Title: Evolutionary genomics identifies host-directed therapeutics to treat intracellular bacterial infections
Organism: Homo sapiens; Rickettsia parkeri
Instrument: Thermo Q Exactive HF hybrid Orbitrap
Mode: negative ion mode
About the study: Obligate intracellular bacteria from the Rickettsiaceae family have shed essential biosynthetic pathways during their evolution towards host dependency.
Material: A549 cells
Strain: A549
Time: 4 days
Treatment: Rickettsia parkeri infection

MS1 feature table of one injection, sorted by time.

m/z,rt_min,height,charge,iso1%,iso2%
1013.7803,8.58,4.7e5,-,-,-
718.6012,8.58,3.9e5,-,-,-
672.6085,8.58,2.1e5,1,39,-
922.6534,8.58,2.0e5,-,-,-
936.6670,8.58,4.5e5,1,59,18
739.5937,8.58,2.3e5,1,28,-
793.6220,8.58,2.2e5,-,-,-
736.6182,8.59,3.9e5,-,-,-
962.7603,8.59,3.6e5,1,73,-
668.6133,8.60,1.2e6,-,-,-
694.6645,8.60,8.8e5,-,-,-
834.6296,8.60,7.9e5,1,53,20
716.6688,8.60,3.0e5,-,-,-
746.6294,8.60,2.1e5,-,-,-
669.6164,8.61,1.9e6,1,47,16
1039.7960,8.61,1.2e6,1,61,22
1383.9340,8.61,1.1e6,1,84,48
758.6790,8.61,6.2e5,1,46,-
675.3908,8.61,3.9e5,-,-,-
913.6269,8.61,3.5e5,1,41,-
792.6190,8.61,3.2e5,-,-,-
814.6612,8.61,2.5e5,1,50,-
750.6621,8.61,2.5e5,-,-,-
910.6532,8.61,1.1e6,1,61,17
896.6374,8.61,4.5e5,1,53,-
642.5969,8.61,3.4e5,1,54,-
891.6428,8.61,2.4e5,1,64,-
992.6560,8.61,2.4e5,-,-,-
1405.9164,8.61,2.3e5,1,69,-
744.6168,8.61,2.3e5,1,62,-
723.6624,8.61,2.1e5,-,-,-
901.7097,8.62,9.8e5,1,60,-
922.4035,8.62,4.1e5,1,56,-
761.6307,8.62,3.8e5,-,-,-
874.6917,8.63,6.1e5,1,60,46
798.3959,8.63,3.5e5,-,-,-
980.7380,8.63,3.4e5,-,-,-
766.6570,8.63,2.4e5,-,-,-
632.6357,8.63,2.0e5,-,-,-
732.6635,8.64,1.8e6,1,46,-
762.6254,8.64,8.9e5,1,54,-
879.6694,8.64,8.3e5,1,50,17
1319.9019,8.64,8.2e5,1,86,47
674.6451,8.64,7.8e5,-,-,-
831.6596,8.64,4.4e5,-,-,-
1066.8141,8.64,3.6e5,-,-,-
715.6220,8.64,2.7e5,-,-,-
966.7234,8.64,2.3e5,1,81,-
772.6536,8.64,1.9e5,-,-,-
808.6141,8.64,1.5e6,1,70,28
884.7213,8.64,1.3e6,1,54,-
747.6150,8.64,3.3e5,1,59,-
903.7574,8.64,2.2e5,-,-,-
741.6377,8.65,1.3e6,1,48,17
401.2907,8.65,4.2e5,-,-,-
838.7152,8.65,2.7e5,1,61,-
1358.2880,8.65,2.6e5,1,126,-
881.7233,8.65,2.5e5,-,-,-
1334.2438,8.65,2.4e5,1,131,107
903.7157,8.65,2.2e5,-,-,-
822.4409,8.66,1.8e6,1,46,13
808.4255,8.66,1.3e6,1,34,13
1368.9027,8.66,8.7e5,-,-,-
790.6545,8.66,7.5e5,1,36,-
1065.8114,8.66,4.4e5,-,-,-
1478.2862,8.66,4.3e5,1,114,50
776.6393,8.66,4.0e5,1,63,-
749.6433,8.66,3.1e5,-,-,-
981.7430,8.66,2.5e5,-,-,-
716.6171,8.66,2.5e5,1,61,-
1471.9634,8.66,2.3e5,-,-,-
706.6648,8.66,2.1e5,-,-,-
914.7244,8.67,8.9e5,1,50,-
672.4568,8.67,4.5e5,2,108,-
878.6659,8.67,1.3e6,-,-,-
704.6575,8.67,1.3e6,-,-,-
701.6579,8.67,8.6e5,1,56,-
724.6473,8.67,8.1e5,1,60,27
805.4263,8.67,3.5e5,1,42,-
1092.8271,8.67,2.4e5,-,-,-
942.8160,8.67,2.3e5,-,-,-
886.7288,8.67,2.2e5,-,-,-
718.6745,8.68,1.7e6,1,50,-
788.6455,8.68,1.3e6,1,43,-
1367.8992,8.68,1.1e6,-,-,-
940.7388,8.68,7.1e5,1,56,-
739.6675,8.68,5.9e5,1,50,-
900.7042,8.68,4.4e5,-,-,-
926.7236,8.68,4.3e5,1,82,-
1010.2836,8.68,4.1e5,1,74,-
728.5572,8.68,3.9e5,1,46,74
988.8373,8.68,2.5e5,1,69,-
301.7911,8.69,1.3e6,-,-,-
960.8079,8.69,6.2e5,1,75,25
1409.9556,8.69,4.1e5,1,114,59
746.5986,8.69,2.6e5,-,-,-
705.6610,8.70,6.7e5,-,-,-
974.8224,8.70,5.0e5,1,68,-
1349.9303,8.70,3.5e5,-,-,-
919.7163,8.70,2.4e5,-,-,-
681.6518,8.70,2.4e5,-,-,-
223.0278,8.70,1.9e5,-,-,-
914.7857,8.70,4.9e5,1,74,-
1475.9124,8.70,4.7e5,1,90,-
1010.7851,8.70,4.0e5,2,76,-
946.7913,8.70,2.7e5,-,-,-
343.2346,8.71,3.8e5,-,-,-
343.2478,8.71,2.7e5,-,-,-
970.7484,8.71,2.2e5,-,-,-
342.9837,8.72,4.4e5,2,46,-
342.9971,8.72,3.2e5,-,-,-
1373.1331,8.72,3.1e5,-,-,-
1444.9349,8.72,3.0e5,-,-,-
988.7759,8.72,6.3e5,1,62,-
1372.7409,8.72,2.6e5,-,-,-
917.7440,8.73,4.6e5,-,-,-
1456.9120,8.73,2.8e5,1,97,-
1477.9174,8.74,2.2e5,-,-,-
903.7269,8.75,2.7e5,-,-,-
929.7427,8.75,2.3e5,-,-,-
916.7403,8.75,7.0e5,-,-,-
938.7606,8.76,2.9e5,-,-,-
944.7310,8.77,2.9e5,1,77,-
890.7243,8.78,2.2e5,-,-,-
891.7276,8.78,2.1e5,-,-,-
876.7079,8.78,2.0e5,1,64,-
942.7565,8.79,4.4e5,1,60,-
928.7400,8.79,3.4e5,-,-,-
619.4622,8.80,2.3e5,-,-,-
1399.1532,8.80,2.0e5,-,-,-
964.7750,8.80,1.9e5,-,-,-
698.4719,8.81,1.4e6,2,87,-
349.4877,8.81,3.1e5,2,40,-
349.7385,8.81,2.5e5,-,-,-
349.5013,8.81,2.2e5,2,48,-
1483.9280,8.81,2.2e5,1,49,-
349.7521,8.81,1.9e5,-,-,-
1447.9607,8.81,1.5e6,1,95,-
1501.9322,8.81,4.0e5,1,82,-
301.7970,8.81,3.4e5,-,-,-
1402.9623,8.82,3.2e5,-,-,-
1435.8960,8.82,2.1e5,1,117,72
1504.9157,8.83,2.3e5,-,-,-
739.6553,8.83,2.2e5,-,-,-
812.6555,8.84,1.9e6,1,50,16
1482.9276,8.84,2.6e5,-,-,-
1006.7852,8.85,2.3e5,-,-,-
838.6709,8.87,9.8e5,1,61,19
894.6553,8.87,2.2e5,1,78,-
1359.9335,8.88,1.5e6,1,82,40
710.6677,8.88,1.0e6,1,54,15
1381.9165,8.88,2.5e5,1,89,-
1528.9536,8.88,2.4e5,1,55,-
713.6428,8.89,1.6e6,1,55,14
711.4800,8.89,6.7e5,2,86,-
696.6529,8.89,6.4e5,1,54,11
686.6238,8.89,4.0e5,1,55,48
843.6694,8.89,4.9e5,-,-,-
738.6456,8.90,4.0e5,-,-,-
1527.9498,8.91,2.8e5,-,-,-
1407.9317,8.92,1.1e6,1,82,40
683.6318,8.92,1.1e6,-,-,-
842.6654,8.92,9.5e5,-,-,-
681.6606,8.92,8.2e5,1,25,-
394.2629,8.92,7.0e5,-,-,-
301.7860,8.92,3.7e5,-,-,-
844.6725,8.92,2.0e5,-,-,-
301.7968,8.93,2.9e5,-,-,-
692.4723,8.93,2.7e5,2,92,-
680.6572,8.94,1.8e6,-,-,-
666.6417,8.94,1.4e6,1,50,12
367.2439,8.94,5.6e5,-,-,-
684.6355,8.94,5.4e5,1,21,-
663.6435,8.95,5.5e5,1,43,-
751.6587,8.95,2.1e5,-,-,-
754.6896,8.95,2.0e5,-,-,-
675.3906,8.96,2.9e5,1,54,-
656.6130,8.96,2.6e5,1,47,-
705.6523,8.96,1.1e6,1,33,-
1471.9622,8.96,6.8e5,1,103,-
1435.9635,8.96,4.0e5,1,75,-
1032.8028,8.96,3.7e5,1,66,40
393.2953,8.96,2.3e5,-,-,-
802.6617,8.96,2.3e5,1,58,-
752.6794,8.97,1.0e6,1,60,-
822.6187,8.97,9.1e5,1,66,24
984.7638,8.97,7.4e5,1,61,19
970.7493,8.97,5.7e5,-,-,-
982.7899,8.97,5.3e5,1,62,-
662.6462,8.97,4.9e5,-,-,-
738.6631,8.97,4.9e5,-,-,-
626.5484,8.97,2.1e5,-,-,-
724.9898,8.97,2.0e5,-,-,-
692.6571,8.98,9.2e5,-,-,-
728.6320,8.98,8.2e5,1,54,43
739.6648,8.98,4.3e5,1,35,-
776.6404,8.98,2.5e5,1,50,-
1014.7374,8.98,2.4e5,1,57,-
1000.7216,8.98,2.3e5,1,67,-
852.6428,8.98,2.2e5,1,53,-
633.3438,8.98,2.1e5,1,59,-
932.7347,8.98,1.6e6,1,64,22
508.3498,8.98,5.1e5,1,41,-
746.6797,8.98,4.4e5,1,49,-
1008.8028,8.98,2.5e5,-,-,-
918.7187,8.99,1.3e6,1,56,20
780.5676,8.99,6.5e5,1,61,30
971.7533,8.99,3.9e5,1,35,-
1433.9470,9.00,5.8e5,1,91,-
1040.7527,9.01,3.4e5,1,46,-
1026.7376,9.01,2.7e5,1,67,-
689.6578,9.01,2.3e5,1,49,-
705.4805,9.01,2.2e5,-,-,-
935.7056,9.01,1.9e5,1,95,66
961.7205,9.01,1.9e5,1,66,-
707.6779,9.01,3.4e5,-,-,-
1369.9156,9.02,2.0e5,1,86,-
1347.9334,9.04,1.6e6,1,92,42
1395.9306,9.05,1.8e6,1,83,-
944.7341,9.05,1.6e6,1,59,-
1439.9941,9.05,4.1e5,-,-,-
880.6813,9.05,3.0e5,1,59,-
223.0279,9.05,2.7e5,-,-,-
1499.9955,9.05,2.0e5,-,-,-
1437.9903,9.05,8.6e5,-,-,-
1503.9462,9.05,3.9e5,1,91,42
301.7930,9.06,8.7e5,-,-,-
686.4715,9.06,7.7e5,2,102,-
343.4881,9.06,2.0e5,2,45,-
1484.9433,9.07,2.9e5,-,-,-
1025.8285,9.07,2.2e5,-,-,-
1438.9927,9.07,7.6e5,-,-,-
723.6155,9.09,4.7e5,-,-,-
416.3100,9.09,3.4e5,-,-,-
508.3753,9.09,2.0e5,-,-,-
349.9916,9.10,9.0e5,2,38,-
350.2422,9.10,7.7e5,-,-,-
1399.7614,9.10,6.7e5,-,-,-
350.0053,9.10,6.7e5,2,41,-
350.2561,9.10,5.3e5,2,24,-
724.4876,9.10,2.4e5,-,-,-
1485.9444,9.10,2.3e5,-,-,-
1400.1664,9.10,6.4e5,1,76,-
720.6157,9.10,2.5e5,-,-,-
1400.2240,9.10,2.2e5,-,-,-
383.1748,9.10,2.2e5,-,-,-
493.3600,9.11,3.1e5,-,-,-
764.5807,9.11,2.1e5,-,-,-
737.6314,9.12,7.2e5,1,48,-
777.5934,9.12,6.0e5,-,-,-
724.6187,9.12,2.6e5,-,-,-
701.4854,9.12,2.3e5,-,-,-
301.7948,9.13,1.0e6,-,-,-
700.9844,9.13,6.8e5,-,-,-
403.3067,9.13,3.6e5,-,-,-
763.6466,9.14,1.7e6,1,58,17
749.6309,9.14,1.7e6,1,52,15
746.6317,9.14,8.0e5,1,46,-
778.5959,9.14,3.5e5,1,45,-
763.5777,9.14,2.6e5,-,-,-
492.3621,9.15,1.3e6,-,-,-
882.6970,9.15,2.5e5,-,-,-
595.5424,9.15,2.2e5,-,-,-
473.2824,9.15,1.9e5,-,-,-
789.6624,9.16,5.4e5,1,51,-
893.6820,9.16,2.6e5,-,-,-
359.1531,9.16,2.3e5,-,-,-
759.6180,9.16,2.0e5,-,-,-
712.4876,9.16,1.9e6,2,95,-
1429.9932,9.16,1.8e6,-,-,-
298.1299,9.16,7.3e5,-,-,-
858.6881,9.17,5.3e5,-,-,-
775.6467,9.17,4.9e5,1,56,-
772.6475,9.17,2.3e5,1,63,-
704.6762,9.17,2.2e5,-,-,-
1426.7769,9.18,3.1e5,-,-,-
849.6332,9.18,3.1e5,-,-,-
439.3067,9.18,2.9e5,-,-,-
720.6891,9.19,1.8e6,1,49,13
706.6729,9.19,1.4e6,1,53,13
356.7461,9.19,4.2e5,-,-,-
1427.1916,9.19,2.8e5,-,-,-
1427.1502,9.19,2.4e5,-,-,-
301.7913,9.19,1.0e6,-,-,-
703.6733,9.19,5.7e5,-,-,-
356.4954,9.19,4.6e5,2,44,-
1430.9955,9.19,3.9e5,-,-,-
356.5095,9.19,3.2e5,2,48,-
356.7603,9.19,2.9e5,-,-,-
1463.9304,9.19,2.8e5,1,81,-
713.9921,9.21,3.0e5,-,-,-
634.6514,9.21,2.1e5,1,59,-
1529.9640,9.22,3.8e5,1,88,60
928.7392,9.22,2.9e5,1,62,-
1510.9588,9.22,2.6e5,1,92,-
943.7582,9.22,2.3e5,-,-,-
1475.9906,9.22,1.4e6,1,75,-
670.6287,9.22,7.6e5,1,40,36
1361.9500,9.22,2.4e5,1,65,-
966.7914,9.22,1.9e5,1,89,-
725.4949,9.24,7.7e5,-,-,-
850.4721,9.24,6.0e5,1,35,-
836.4562,9.24,5.7e5,1,40,-
942.7548,9.24,4.7e5,-,-,-
683.6671,9.24,3.0e5,-,-,-
794.6356,9.24,2.1e5,1,51,-
853.4466,9.26,1.1e6,1,48,14
725.9976,9.26,5.6e5,2,56,-
676.6609,9.27,4.6e5,-,-,-
1409.9465,9.27,2.8e5,1,105,-
712.6392,9.28,1.1e6,1,56,39
719.6678,9.28,1.0e6,-,-,-
301.7876,9.28,5.4e5,-,-,-
1555.9799,9.28,2.1e5,1,102,-
836.6472,9.28,2.9e5,1,54,-
706.4878,9.30,4.5e5,2,92,-
930.7540,9.30,2.2e5,1,55,-
1503.0140,9.31,3.5e5,-,-,-
944.7694,9.31,2.7e5,-,-,-
707.4914,9.31,2.5e5,-,-,-
1435.9630,9.31,1.7e6,1,92,43
863.6939,9.31,4.3e5,1,69,30
1465.0007,9.31,2.4e5,-,-,-
1502.0082,9.33,4.9e5,-,-,-
918.7549,9.33,2.3e5,-,-,-
805.4702,9.33,5.0e5,1,32,-
508.5180,9.33,4.5e5,1,31,-
1517.9647,9.33,2.7e5,1,84,-
633.3442,9.33,2.3e5,-,-,-
626.5485,9.34,2.0e5,1,43,-
1499.9938,9.35,5.0e5,1,90,-
841.6895,9.35,4.1e5,-,-,-
507.5146,9.36,1.2e6,-,-,-
804.4668,9.36,1.1e6,-,-,-
394.2629,9.36,7.6e5,1,21,-
508.3498,9.36,5.3e5,1,41,-
795.5969,9.36,2.1e5,1,55,43
822.6149,9.36,8.9e5,1,63,31
780.5676,9.36,8.2e5,1,59,23
367.2440,9.36,6.3e5,-,-,-
675.3906,9.36,3.5e5,1,42,-
840.6867,9.37,7.1e5,-,-,-
1461.9783,9.37,7.0e5,1,97,58
1359.9707,9.37,2.5e5,1,98,43
369.2409,9.39,1.9e5,-,-,-
1397.9476,9.40,5.2e5,1,88,-
814.6710,9.40,2.0e5,-,-,-
1504.0276,9.42,4.1e5,1,80,-
1513.9761,9.43,2.8e5,1,42,-
350.7468,9.43,2.0e5,-,-,-
1466.0195,9.44,5.2e5,1,98,51
350.4957,9.44,2.2e5,2,45,-
700.9892,9.45,6.6e5,2,56,-
935.7296,9.45,2.0e5,-,-,-
893.6826,9.46,3.0e5,-,-,-
738.6995,9.46,2.0e5,1,60,-
1428.2652,9.46,1.9e5,-,-,-
1467.9478,9.47,2.0e5,-,-,-
700.4871,9.48,8.4e5,-,-,-
1427.7878,9.48,6.0e5,1,94,-
357.0137,9.48,5.7e5,2,44,-
1428.2054,9.48,5.6e5,-,-,-
759.6175,9.48,2.1e5,-,-,-
301.7931,9.48,1.1e6,-,-,-
356.9993,9.48,8.4e5,2,42,-
357.2501,9.48,7.6e5,-,-,-
357.2642,9.48,4.9e5,2,26,-
1465.9464,9.48,3.5e5,-,-,-
1427.7297,9.48,2.1e5,-,-,-
1412.9852,9.48,1.9e5,-,-,-
694.6726,9.49,8.8e5,1,49,-
709.6920,9.49,5.4e5,1,39,-
1533.9809,9.49,2.3e5,-,-,-
383.1745,9.49,2.3e5,-,-,-
715.0000,9.50,6.2e5,-,-,-
1429.2080,9.50,5.1e5,1,42,-
508.3759,9.50,2.0e5,-,-,-
708.6882,9.51,1.1e6,-,-,-
691.6729,9.51,3.5e5,-,-,-
692.6764,9.51,2.6e5,-,-,-
1531.9788,9.52,4.2e5,1,93,-
1512.9741,9.52,3.8e5,-,-,-
946.7495,9.52,3.2e5,1,49,-
728.0085,9.52,1.9e5,-,-,-
960.7646,9.53,3.4e5,1,72,-
1466.9461,9.53,3.3e5,1,42,-
301.7880,9.54,6.9e5,-,-,-
363.7542,9.54,2.2e5,-,-,-
363.5032,9.55,2.2e5,2,61,-
1028.8472,9.55,2.1e5,-,-,-
726.5038,9.56,1.2e6,2,84,-
1557.9953,9.57,3.4e5,1,68,55
1027.8440,9.57,2.8e5,-,-,-
1534.9602,9.57,2.3e5,1,76,-
1013.8279,9.57,2.2e5,1,76,-
986.7810,9.59,2.8e5,1,65,-
1538.9871,9.59,2.2e5,1,100,56
972.7647,9.59,2.0e5,1,65,-
1415.9968,9.60,1.8e6,1,88,41
1389.9792,9.60,3.2e5,1,94,-
